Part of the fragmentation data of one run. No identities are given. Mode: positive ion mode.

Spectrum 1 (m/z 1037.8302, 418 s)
++++ 70-100%: 245.0960. +++ 30-70%: 344.1612, 104.0543, 1037.8329, 129.1013, 159.0922, 475.2852. ++ 10-30%: 246.0934, 136.0777, 120.0810.

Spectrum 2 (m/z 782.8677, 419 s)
++++ 70-100%: 129.1018, 120.0794. +++ 30-70%: 217.1357, 245.0932, 110.0714, 233.1645, 173.1272, 217.0781, 243.1407, 249.1272.

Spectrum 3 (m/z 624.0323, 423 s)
++++ 70-100%: 622.0291. ++ 10-30%: 540.0054. + 0-10%: 477.9880, 558.0156, 393.9693, 475.9915, 413.9753, 415.9709, 624.0310, 455.9847.

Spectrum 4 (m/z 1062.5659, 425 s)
++++ 70-100%: 129.1014. +++ 30-70%: 120.0801, 159.0903, 894.4785, 136.0751, 808.9271, 213.0868, 284.1201. ++ 10-30%: 275.1695, 345.1614.

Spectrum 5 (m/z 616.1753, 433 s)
++++ 70-100%: 616.1740. +++ 30-70%: 557.1612. ++ 10-30%: 558.1630. + 0-10%: 559.1646, 498.1434, 614.1862, 555.1693, 500.1522, 558.0131, 295.1164.

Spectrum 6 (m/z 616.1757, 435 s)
++++ 70-100%: 616.1759. +++ 30-70%: 557.1619. ++ 10-30%: 558.1649. + 0-10%: 614.1779, 498.1482, 555.1638, 559.1685, 543.1480, 560.1715, 499.1513.

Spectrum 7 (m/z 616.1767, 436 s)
++++ 70-100%: 616.1766. +++ 30-70%: 557.1636. ++ 10-30%: 558.1660. + 0-10%: 614.1802, 498.1489, 555.1664, 559.1676, 556.1679, 543.1442.

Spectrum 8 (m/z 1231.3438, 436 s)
++++ 70-100%: 615.1669. +++ 30-70%: 616.1705, 1231.3430. ++ 10-30%: 571.1779, 617.1729. + 0-10%: 498.1505, 1229.3524, 572.1794, 556.1492, 613.1686.

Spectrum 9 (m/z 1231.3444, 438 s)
++++ 70-100%: 615.1672. +++ 30-70%: 616.1707. ++ 10-30%: 1231.3445, 571.1785, 617.1763. + 0-10%: 572.1799, 498.1484, 597.1578, 613.1720, 570.1862.

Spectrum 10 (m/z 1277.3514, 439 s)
++++ 70-100%: 615.1685. +++ 30-70%: 616.1713, 1231.3444. ++ 10-30%: 571.1764, 1232.3494, 1233.3438, 617.1742. + 0-10%: 572.1808, 618.1738, 614.1738.

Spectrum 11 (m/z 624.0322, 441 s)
++++ 70-100%: 622.0293. ++ 10-30%: 540.0048. + 0-10%: 477.9890, 475.9918, 558.0153, 393.9704, 455.9869, 624.0327, 331.9537, 415.9726.

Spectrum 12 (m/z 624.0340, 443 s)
++++ 70-100%: 622.0290. ++ 10-30%: 540.0052. + 0-10%: 477.9887, 558.0154, 475.9924, 393.9700, 455.9872, 624.0327, 415.9708, 413.9752.

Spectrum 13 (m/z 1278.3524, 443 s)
++++ 70-100%: 615.1663. +++ 30-70%: 616.1703, 1231.3424, 1232.3486. ++ 10-30%: 571.1766, 617.1752, 572.1786, 1233.3457, 498.1605. + 0-10%: 120.0832.

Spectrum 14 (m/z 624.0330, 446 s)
++++ 70-100%: 622.0290. ++ 10-30%: 540.0052. + 0-10%: 558.0143, 477.9884, 393.9699, 475.9924, 455.9855, 624.0309, 413.9761.

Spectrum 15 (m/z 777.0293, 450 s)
++++ 70-100%: 120.0815, 129.1017, 136.0748. +++ 30-70%: 110.0717, 159.0903, 226.1199, 244.0939, 315.1271, 133.0623, 137.0767.

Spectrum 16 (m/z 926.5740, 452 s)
++++ 70-100%: 136.0751. +++ 30-70%: 120.0800, 129.1031. ++ 10-30%: 326.1693, 183.1520, 110.0705, 199.0723, 313.1851, 133.0572, 240.1370.

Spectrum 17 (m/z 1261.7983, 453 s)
++++ 70-100%: 326.1703. +++ 30-70%: 204.1332, 794.3987, 454.2285, 1020.5702, 1091.6012, 795.4002, 120.0818, 631.3311, 907.4805.

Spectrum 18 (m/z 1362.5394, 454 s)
++++ 70-100%: 484.2513, 302.0800, 415.1645. +++ 30-70%: 320.0912, 644.2807, 433.1736, 562.2172. ++ 10-30%: 485.2529, 272.1708, 772.3372.

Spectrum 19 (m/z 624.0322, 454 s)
++++ 70-100%: 622.0291. ++ 10-30%: 540.0050. + 0-10%: 477.9894, 558.0154, 393.9701, 475.9917, 455.9861, 624.0328, 415.9710, 413.9761.

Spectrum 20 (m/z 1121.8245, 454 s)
++++ 70-100%: 136.0752. +++ 30-70%: 120.0794, 204.1329, 326.1700, 794.3974, 315.1287, 183.1507, 631.3376, 129.1006, 249.1203.

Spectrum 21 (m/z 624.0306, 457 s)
++++ 70-100%: 622.0291. ++ 10-30%: 540.0055. + 0-10%: 477.9870, 558.0157, 393.9696, 475.9926, 624.0328, 455.9861.

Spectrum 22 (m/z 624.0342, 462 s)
++++ 70-100%: 622.0289. ++ 10-30%: 540.0054. + 0-10%: 477.9880, 558.0151, 475.9920, 624.0327, 393.9699, 455.9860, 413.9769.

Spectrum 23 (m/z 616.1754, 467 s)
++++ 70-100%: 616.1738. +++ 30-70%: 557.1619. ++ 10-30%: 558.1652. + 0-10%: 614.1794, 559.1699, 498.1544, 555.1663, 558.2220, 556.1611, 144.0808.

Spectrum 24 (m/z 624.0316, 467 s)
++++ 70-100%: 622.0290. ++ 10-30%: 540.0054. + 0-10%: 477.9875, 558.0138, 475.9915, 455.9861, 393.9698, 624.0325.

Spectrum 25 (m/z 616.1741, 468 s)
++++ 70-100%: 616.1751. +++ 30-70%: 557.1600. ++ 10-30%: 558.1642, 614.1788. + 0-10%: 555.1644, 152.0597, 498.1496, 543.1409, 540.0041, 561.7168.

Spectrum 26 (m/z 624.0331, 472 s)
++++ 70-100%: 622.0287. ++ 10-30%: 540.0049. + 0-10%: 477.9877, 558.0155, 393.9691, 475.9929, 455.9876.

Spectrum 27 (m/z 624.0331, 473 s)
++++ 70-100%: 622.0291. ++ 10-30%: 540.0052. + 0-10%: 477.9889, 558.0162, 393.9699, 475.9929, 455.9869, 624.0319, 413.9765.

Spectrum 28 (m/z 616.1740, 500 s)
++++ 70-100%: 616.1763. +++ 30-70%: 557.1622. ++ 10-30%: 558.1655, 539.9999. + 0-10%: 559.1692, 296.2442, 550.6487, 133.1099, 258.9406, 259.9973.

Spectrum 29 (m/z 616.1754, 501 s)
++++ 70-100%: 616.1789. +++ 30-70%: 557.1628. ++ 10-30%: 558.1583, 337.2718, 283.0182, 330.1078, 518.2281, 466.0398, 376.1904, 310.0317.

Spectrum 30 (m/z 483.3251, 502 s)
++++ 70-100%: 184.0725. ++ 10-30%: 104.1054, 299.2584, 125.0005. + 0-10%: 185.0796, 334.0816, 258.1061, 259.9525, 186.0200, 254.8871.

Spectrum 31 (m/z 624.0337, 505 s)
++++ 70-100%: 622.0292. ++ 10-30%: 540.0049. + 0-10%: 477.9897, 558.0150, 393.9688, 475.9926, 455.9865, 624.0337, 413.9753, 415.9711.

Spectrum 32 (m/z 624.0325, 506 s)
++++ 70-100%: 622.0286. ++ 10-30%: 540.0056. + 0-10%: 477.9892, 558.0152, 393.9678, 475.9921, 455.9857, 415.9704, 413.9750, 624.0314.

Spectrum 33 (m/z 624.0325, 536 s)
++++ 70-100%: 622.0289. ++ 10-30%: 540.0054. + 0-10%: 477.9879, 558.0159, 393.9685, 331.9544, 475.9923, 455.9865, 624.0327, 415.9709.

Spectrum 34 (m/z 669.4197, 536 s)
++++ 70-100%: 622.0302. +++ 30-70%: 669.4151, 623.0286. ++ 10-30%: 357.1480, 455.9834, 540.0051. + 0-10%: 477.9824, 273.3277, 624.0247, 367.6838.

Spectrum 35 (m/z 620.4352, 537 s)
++++ 70-100%: 540.0048. +++ 30-70%: 477.9890, 558.0161. ++ 10-30%: 475.9924, 393.9707, 413.9760, 455.9871, 331.9532, 541.0055, 415.9688.

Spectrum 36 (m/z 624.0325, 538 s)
++++ 70-100%: 622.0289. ++ 10-30%: 540.0044. + 0-10%: 477.9875, 558.0166, 393.9694, 475.9932, 541.0074, 413.9775, 624.0333, 455.9860.

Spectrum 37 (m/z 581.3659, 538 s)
++++ 70-100%: 581.3640. ++ 10-30%: 360.8889. + 0-10%: 136.0671, 183.0443, 284.0121, 155.0081, 102.0594, 321.1583, 332.9162, 478.1803.

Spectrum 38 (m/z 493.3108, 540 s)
++++ 70-100%: 493.3118. ++ 10-30%: 184.0747, 125.0036, 348.1801, 132.9941, 357.1357, 369.1427, 260.1104, 448.1325, 313.2002.

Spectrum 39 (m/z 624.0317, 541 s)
++++ 70-100%: 622.0289. ++ 10-30%: 540.0053. + 0-10%: 477.9879, 558.0146, 393.9684, 475.9919, 455.9855, 415.9716, 413.9746, 624.0325.

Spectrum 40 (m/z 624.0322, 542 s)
++++ 70-100%: 622.0286. ++ 10-30%: 540.0048. + 0-10%: 477.9873, 558.0143, 475.9932, 624.0309, 393.9691, 455.9862, 415.9708, 413.9745.

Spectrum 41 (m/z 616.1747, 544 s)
++++ 70-100%: 616.1769. ++ 10-30%: 557.1645, 614.1783, 539.9931, 568.0618, 583.8230, 473.5666, 245.9361, 241.0848, 540.7814.

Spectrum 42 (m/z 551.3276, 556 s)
++++ 70-100%: 551.3299. +++ 30-70%: 184.0746. ++ 10-30%: 548.8176, 247.1996, 285.1423, 229.9602, 131.1132, 512.0339, 549.3207, 166.1244.

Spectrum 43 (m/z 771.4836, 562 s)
++++ 70-100%: 771.4824. + 0-10%: 429.1285, 196.0861, 310.1402, 613.2936, 142.0669, 278.1402, 326.1685, 493.7889, 98.0590.

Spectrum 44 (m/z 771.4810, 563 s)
++++ 70-100%: 771.4837. + 0-10%: 170.0570, 684.3486, 601.1054, 251.1444, 571.4830, 93.0866, 272.2148, 130.0706, 401.2578.

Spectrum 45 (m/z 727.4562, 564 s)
++++ 70-100%: 727.4581. + 0-10%: 179.1243, 413.2639, 545.9715, 99.9678, 265.1672, 139.0458, 502.1725, 664.8386, 272.1656.

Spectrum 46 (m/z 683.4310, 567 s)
++++ 70-100%: 683.4358. + 0-10%: 184.0705, 190.8470, 276.1516, 167.1020, 244.9336, 379.1071, 502.0215, 418.8147, 464.5522.

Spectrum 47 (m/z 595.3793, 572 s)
++++ 70-100%: 595.3815. ++ 10-30%: 317.1032, 519.0837. + 0-10%: 427.6516, 155.1045, 459.7364, 377.0816, 121.0685, 149.0258, 256.8882.

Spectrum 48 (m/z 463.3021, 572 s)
++++ 70-100%: 463.3021. ++ 10-30%: 156.0747. + 0-10%: 337.1621, 383.1661, 419.1804, 377.1879, 395.1043, 401.1327, 155.1144, 270.9438.

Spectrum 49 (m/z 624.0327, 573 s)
++++ 70-100%: 622.0289. ++ 10-30%: 540.0056. + 0-10%: 477.9875, 558.0145, 475.9926, 393.9706, 455.9860, 624.0347, 413.9760, 415.9714.

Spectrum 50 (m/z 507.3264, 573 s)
++++ 70-100%: 507.3272. + 0-10%: 462.1604, 460.1620, 424.1360, 218.0570, 284.9453, 297.0069, 350.7726, 461.1528, 250.0807.

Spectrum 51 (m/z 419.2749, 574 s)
++++ 70-100%: 419.2752. ++ 10-30%: 293.1296. + 0-10%: 171.0631, 251.8663, 311.2649, 336.8339, 277.7988, 299.8373, 358.1601, 294.1406.

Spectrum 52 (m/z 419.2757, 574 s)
++++ 70-100%: 419.2745. ++ 10-30%: 293.1320. + 0-10%: 294.1389, 189.1589, 343.0312, 247.8632, 107.0860, 158.9603, 410.7515, 389.7425.

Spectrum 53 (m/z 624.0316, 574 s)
++++ 70-100%: 622.0287. ++ 10-30%: 540.0057. + 0-10%: 477.9883, 558.0131, 475.9922, 393.9703, 624.0339, 455.9854, 413.9758, 541.0067.

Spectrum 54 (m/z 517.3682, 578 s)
++++ 70-100%: 517.3702. + 0-10%: 313.1405, 421.1690, 382.0424, 281.9514, 314.1861, 142.0101, 198.1709, 410.3957, 364.0717.

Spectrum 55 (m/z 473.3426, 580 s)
++++ 70-100%: 473.3439. ++ 10-30%: 339.2202. + 0-10%: 239.1802, 219.0421, 340.1875, 353.7123, 393.1141, 247.0846, 460.8872, 173.1305.

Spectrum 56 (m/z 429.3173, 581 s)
++++ 70-100%: 429.3152. + 0-10%: 178.9792, 233.0661, 249.2546, 399.7578, 266.0482, 287.8842, 156.0217, 244.9270, 260.0453.

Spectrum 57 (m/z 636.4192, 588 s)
++++ 70-100%: 184.0726. ++ 10-30%: 291.2296, 124.9992, 463.2932. + 0-10%: 265.2578, 636.4249, 401.7995, 416.7383, 142.1333, 497.9453.

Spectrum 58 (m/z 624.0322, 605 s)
++++ 70-100%: 622.0286. ++ 10-30%: 540.0045. + 0-10%: 477.9879, 558.0138, 455.9868, 393.9709, 475.9933, 624.0291, 413.9767, 415.9706.

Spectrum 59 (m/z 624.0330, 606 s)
++++ 70-100%: 622.0292. ++ 10-30%: 540.0052. + 0-10%: 477.9890, 393.9711, 455.9857, 558.0176, 475.9916, 624.0320, 415.9717, 331.9539.

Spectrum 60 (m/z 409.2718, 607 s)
++++ 70-100%: 113.0001, 169.0260. ++ 10-30%: 113.9648, 135.9876, 142.0173, 308.8186, 312.3184, 270.8491, 251.9138, 158.9956.

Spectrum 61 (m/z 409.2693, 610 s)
++++ 70-100%: 112.9998, 169.0255. + 0-10%: 258.9441, 188.0162, 215.1791, 265.9285, 113.0880, 395.7423, 258.8577, 137.0094.

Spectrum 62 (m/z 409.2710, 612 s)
++++ 70-100%: 169.0247. +++ 30-70%: 112.9996. ++ 10-30%: 124.9975, 297.2786. + 0-10%: 253.9274, 111.1159, 161.9568, 156.0070, 286.8297, 335.0888.

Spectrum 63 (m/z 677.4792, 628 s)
++++ 70-100%: 184.0730. +++ 30-70%: 677.4779. ++ 10-30%: 139.0763, 94.9175, 290.1453, 572.5672, 325.0317, 306.1521, 522.6766, 155.0130.

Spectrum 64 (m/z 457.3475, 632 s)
++++ 70-100%: 457.3473. ++ 10-30%: 186.0145, 112.0018, 136.0593, 139.9990, 149.1295, 184.0757, 222.0029. + 0-10%: 351.1635, 114.0029.

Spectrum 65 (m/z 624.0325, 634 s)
++++ 70-100%: 622.0287. ++ 10-30%: 540.0051. + 0-10%: 477.9873, 558.0149, 475.9928, 393.9694, 455.9860, 413.9750, 415.9702, 331.9518.

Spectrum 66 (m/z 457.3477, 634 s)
++++ 70-100%: 457.3474. ++ 10-30%: 343.1896, 115.9566, 65.9364, 343.8011, 163.1453, 312.8451, 357.3217, 259.1871, 279.0559.

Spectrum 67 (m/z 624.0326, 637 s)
++++ 70-100%: 622.0284. ++ 10-30%: 540.0052. + 0-10%: 477.9877, 558.0150, 393.9701, 475.9910, 455.9871, 413.9782, 415.9706, 331.9518.

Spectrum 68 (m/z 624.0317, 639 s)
++++ 70-100%: 622.0289. ++ 10-30%: 540.0049. + 0-10%: 477.9880, 558.0156, 475.9915, 393.9704, 455.9864, 624.0302, 415.9708, 541.0078.

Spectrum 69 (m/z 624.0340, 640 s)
++++ 70-100%: 622.0283. ++ 10-30%: 540.0042. + 0-10%: 477.9877, 558.0159, 393.9691, 415.9706, 475.9930, 624.0328, 455.9881, 413.9759.

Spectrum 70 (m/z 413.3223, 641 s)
++++ 70-100%: 413.3240. ++ 10-30%: 168.0565. + 0-10%: 174.9914, 201.9947, 227.0933, 325.1676, 327.2209, 184.0217, 189.0878, 259.7954.

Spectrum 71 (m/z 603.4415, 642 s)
++++ 70-100%: 603.4440. ++ 10-30%: 308.1535, 460.8148, 252.0806. + 0-10%: 348.0231, 548.2912, 311.1597, 341.8394, 298.1462, 373.0585.

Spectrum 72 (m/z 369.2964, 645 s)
++++ 70-100%: 369.2970. ++ 10-30%: 327.2267, 339.2267, 328.2241, 97.9863, 189.0197, 313.2532, 161.1307, 149.1326, 168.0077.

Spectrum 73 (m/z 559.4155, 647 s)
++++ 70-100%: 559.4144. + 0-10%: 187.0081, 487.6726, 338.1779, 339.9018, 269.1081, 283.9439, 121.9494, 245.9300, 486.7206.

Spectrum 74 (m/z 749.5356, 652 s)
++++ 70-100%: 749.5352. ++ 10-30%: 184.0704, 482.7817, 296.1623, 102.1298. + 0-10%: 226.1239, 363.1642, 664.0457, 573.7043, 424.2014.

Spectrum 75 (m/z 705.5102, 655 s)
++++ 70-100%: 705.5098. +++ 30-70%: 184.0746. + 0-10%: 159.0856, 530.5862, 380.1911, 488.4231, 528.7471, 172.1157, 366.1872, 487.1851.

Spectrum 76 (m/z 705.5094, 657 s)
++++ 70-100%: 705.5107. ++ 10-30%: 184.0730. + 0-10%: 521.4264, 362.1689, 615.1590, 261.1172, 172.0875, 399.1631, 353.1511, 571.8632.

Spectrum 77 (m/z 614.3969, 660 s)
++++ 70-100%: 334.1584. +++ 30-70%: 335.1641, 352.1705. ++ 10-30%: 278.0925, 251.0697, 238.0674, 332.1430, 337.1675, 295.0980, 277.0884.

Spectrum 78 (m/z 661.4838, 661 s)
++++ 70-100%: 661.4840. + 0-10%: 452.5233, 321.1834, 335.1583, 491.1070, 137.0978, 179.1389, 474.1725, 563.2115, 344.2473.

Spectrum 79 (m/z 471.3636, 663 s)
++++ 70-100%: 471.3646. + 0-10%: 392.7348, 177.0435, 333.9037, 276.9216, 276.7761, 412.3956, 145.0177, 215.0450, 174.8838.

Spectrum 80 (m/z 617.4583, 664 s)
++++ 70-100%: 617.4594. +++ 30-70%: 540.0029. ++ 10-30%: 455.9864, 558.0202, 477.9906, 415.9718, 475.9948, 289.9431, 457.9753. + 0-10%: 413.9763.

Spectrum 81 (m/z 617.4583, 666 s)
++++ 70-100%: 617.4581. +++ 30-70%: 540.0067. ++ 10-30%: 393.9671. + 0-10%: 413.9761, 477.9913, 331.9513, 455.9940, 309.9590, 351.9479, 558.0250.

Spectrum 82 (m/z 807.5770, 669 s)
++++ 70-100%: 807.5770. + 0-10%: 109.0989, 211.1451, 479.3112, 445.3549, 301.1916, 161.1155, 477.6720, 585.7507, 518.8210.

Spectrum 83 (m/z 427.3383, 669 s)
++++ 70-100%: 427.3381. ++ 10-30%: 170.9918. + 0-10%: 355.0521, 141.9651, 175.0231, 365.1953, 203.0386, 240.9059, 294.1304, 311.2927.

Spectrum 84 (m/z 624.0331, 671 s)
++++ 70-100%: 622.0292. ++ 10-30%: 540.0056. + 0-10%: 477.9898, 558.0159, 393.9701, 455.9877, 475.9929, 413.9738, 415.9727, 331.9519.

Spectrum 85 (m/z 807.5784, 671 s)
++++ 70-100%: 807.5802. ++ 10-30%: 279.0161, 174.0619, 159.1309. + 0-10%: 168.0772, 524.2640, 803.4634, 751.5031, 572.3862, 426.1812.

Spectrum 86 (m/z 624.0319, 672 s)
++++ 70-100%: 622.0287. ++ 10-30%: 540.0051. + 0-10%: 477.9877, 393.9684, 558.0167, 455.9877, 475.9918, 413.9763, 624.0325, 415.9713.

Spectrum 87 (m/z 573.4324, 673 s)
++++ 70-100%: 573.4312. + 0-10%: 481.1015, 152.0573, 177.1200, 203.9346, 224.9537, 255.9618, 193.0555, 118.0625, 125.0885.

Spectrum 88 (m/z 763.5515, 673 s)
++++ 70-100%: 763.5518. + 0-10%: 169.2001, 167.0889, 183.0497, 570.6754, 152.9410, 356.2516, 680.3452, 328.1640, 591.6685.

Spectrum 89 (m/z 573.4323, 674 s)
++++ 70-100%: 573.4315. + 0-10%: 523.6770, 172.0693, 554.5743, 268.9777, 431.6812, 404.7415, 464.1108, 522.6722, 162.9931.

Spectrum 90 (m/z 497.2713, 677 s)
++++ 70-100%: 497.2700. ++ 10-30%: 441.2091, 385.1479, 298.9575, 310.1517, 495.3041, 228.9035, 256.9117, 309.0069, 314.1502.

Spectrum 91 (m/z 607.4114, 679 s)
++++ 70-100%: 351.2190, 310.1533. +++ 30-70%: 329.1684, 188.0087, 184.0137. ++ 10-30%: 309.2707, 347.1762, 311.1585, 129.9693, 352.2237.

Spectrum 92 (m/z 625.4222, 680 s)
++++ 70-100%: 622.0156. +++ 30-70%: 623.0181. ++ 10-30%: 539.9925. + 0-10%: 540.9950, 477.9809, 558.0066, 455.9750, 393.9623, 475.9827, 415.9624.

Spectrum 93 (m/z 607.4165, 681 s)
++++ 70-100%: 310.1532, 351.2231, 329.1712. +++ 30-70%: 311.1593, 169.9993, 188.0104, 141.9685, 129.9703, 212.0465, 184.0177.

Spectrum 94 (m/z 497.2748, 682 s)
++++ 70-100%: 497.2774. ++ 10-30%: 268.9431, 441.2152, 254.9267, 282.9590, 306.9878, 263.9182, 273.9449. + 0-10%: 274.9275, 170.0299.

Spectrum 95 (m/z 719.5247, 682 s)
++++ 70-100%: 719.5223. + 0-10%: 184.0714, 678.2992, 519.2596, 227.0267, 432.9898, 712.7462, 169.1943, 158.9949, 176.1076.

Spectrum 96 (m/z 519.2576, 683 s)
++++ 70-100%: 519.2568. ++ 10-30%: 363.1672, 419.2254, 307.1049. + 0-10%: 414.1295, 308.1180, 475.2854, 364.1776, 413.1298, 251.0435.

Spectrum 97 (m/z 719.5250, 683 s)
++++ 70-100%: 719.5257. + 0-10%: 184.0725, 200.1404, 140.1097, 329.1734, 440.1355, 124.0858, 270.1430, 183.0768, 461.2935.

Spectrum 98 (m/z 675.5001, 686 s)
++++ 70-100%: 675.5006. + 0-10%: 184.0721, 174.9995, 255.9270, 381.2854, 185.0264, 307.2626, 371.9693, 469.7378, 171.1190.

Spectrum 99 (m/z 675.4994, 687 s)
++++ 70-100%: 675.4998. + 0-10%: 407.2136, 519.7635, 364.8917, 184.0730, 184.0435, 363.9734, 557.9548, 327.9842, 131.0404.

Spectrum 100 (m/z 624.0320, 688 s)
++++ 70-100%: 622.0289. ++ 10-30%: 540.0056. + 0-10%: 477.9897, 558.0147, 475.9935, 393.9704, 455.9879, 413.9768, 624.0342, 331.9518.

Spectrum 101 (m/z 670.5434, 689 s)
++++ 70-100%: 622.0291. +++ 30-70%: 623.0367, 257.2471. ++ 10-30%: 240.0807, 258.2494, 177.1120, 339.1938, 341.2991, 375.2146, 226.0643.

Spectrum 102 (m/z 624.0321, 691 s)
++++ 70-100%: 622.0289. ++ 10-30%: 540.0051. + 0-10%: 558.0137, 477.9880, 455.9879, 475.9935, 393.9698, 413.9753, 624.0337, 415.9706.

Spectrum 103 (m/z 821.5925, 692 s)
++++ 70-100%: 821.5934. + 0-10%: 184.0751, 427.1873, 817.5718, 694.5580, 596.2954, 173.0797, 185.0697, 433.3681, 427.2859.

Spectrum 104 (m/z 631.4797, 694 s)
++++ 70-100%: 631.4796. + 0-10%: 336.1770, 238.0659, 226.0686, 355.1965, 198.9766, 250.8412, 155.1108, 302.2370, 148.8985.

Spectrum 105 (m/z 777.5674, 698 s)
++++ 70-100%: 777.5672. + 0-10%: 129.1020, 292.2584, 110.0769, 668.6779, 113.1386, 341.1893, 203.0188, 447.3076, 533.1537.

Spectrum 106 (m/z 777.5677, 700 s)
++++ 70-100%: 777.5673. + 0-10%: 184.0771, 692.2966, 353.2603, 199.0758, 302.1653, 470.2849, 407.3371, 192.9479, 339.8102.

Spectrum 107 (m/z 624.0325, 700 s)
++++ 70-100%: 622.0290. ++ 10-30%: 540.0046. + 0-10%: 477.9874, 558.0134, 475.9927, 393.9699, 624.0369, 455.9866, 413.9771.

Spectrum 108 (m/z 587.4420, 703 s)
++++ 70-100%: 299.1356, 587.4413. ++ 10-30%: 300.1402. + 0-10%: 271.1390, 301.1373, 298.7716, 287.1262, 585.0521, 240.1275, 225.1018.

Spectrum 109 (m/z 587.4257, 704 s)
++++ 70-100%: 587.4253, 299.1273. ++ 10-30%: 300.1313. + 0-10%: 239.1108, 301.1283, 271.1366, 351.3816, 557.9885, 255.1478, 281.0913.

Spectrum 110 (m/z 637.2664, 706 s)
++++ 70-100%: 581.2065. +++ 30-70%: 525.1475, 393.0611, 337.0022, 637.2659, 582.2089. ++ 10-30%: 526.1515, 394.0636, 147.1076, 583.2125.

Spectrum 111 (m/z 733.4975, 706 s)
++++ 70-100%: 733.4962. + 0-10%: 442.7858, 120.0726, 158.9785, 637.4016, 264.2523, 305.0287, 502.7308, 145.0952, 510.4527.

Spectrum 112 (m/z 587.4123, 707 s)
++++ 70-100%: 587.4144. +++ 30-70%: 299.1211. + 0-10%: 300.1230, 301.1256, 186.0604, 99.0715, 213.1039, 234.8888, 267.1490, 504.5821.

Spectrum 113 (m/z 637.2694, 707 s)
++++ 70-100%: 581.2101. +++ 30-70%: 525.1500, 393.0639, 337.0043, 637.2690. ++ 10-30%: 582.2131, 147.1087. + 0-10%: 526.1563, 295.0947, 394.0660.

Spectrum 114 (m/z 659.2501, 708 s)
++++ 70-100%: 659.2511. + 0-10%: 188.0053, 310.1383, 584.2070, 127.9859, 324.1542, 336.9948, 184.0714, 266.9557, 371.1771.

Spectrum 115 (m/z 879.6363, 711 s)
++++ 70-100%: 879.6348. + 0-10%: 622.0767, 561.7647, 670.9988, 134.0314, 53.9314, 348.1496, 325.1537, 442.2147, 594.8550.

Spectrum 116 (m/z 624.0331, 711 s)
++++ 70-100%: 622.0290. ++ 10-30%: 540.0054. + 0-10%: 477.9886, 558.0162, 393.9699, 475.9902, 624.0325, 541.0092, 413.9762, 455.9862.

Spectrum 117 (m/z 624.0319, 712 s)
++++ 70-100%: 622.0286. ++ 10-30%: 540.0049. + 0-10%: 477.9890, 475.9916, 558.0159, 455.9876, 393.9704, 624.0308, 415.9716, 331.9541.

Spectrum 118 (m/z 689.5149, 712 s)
++++ 70-100%: 689.5160. + 0-10%: 657.6832, 138.0528, 211.2464, 602.0227, 404.7500, 257.1051, 185.1915, 684.0427, 184.1030.

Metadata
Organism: Homo sapiens
Instrument: maXis
Preparation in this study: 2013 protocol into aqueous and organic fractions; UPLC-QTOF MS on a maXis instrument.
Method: aqueous extract, maXis
Material: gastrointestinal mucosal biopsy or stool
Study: Human dataset
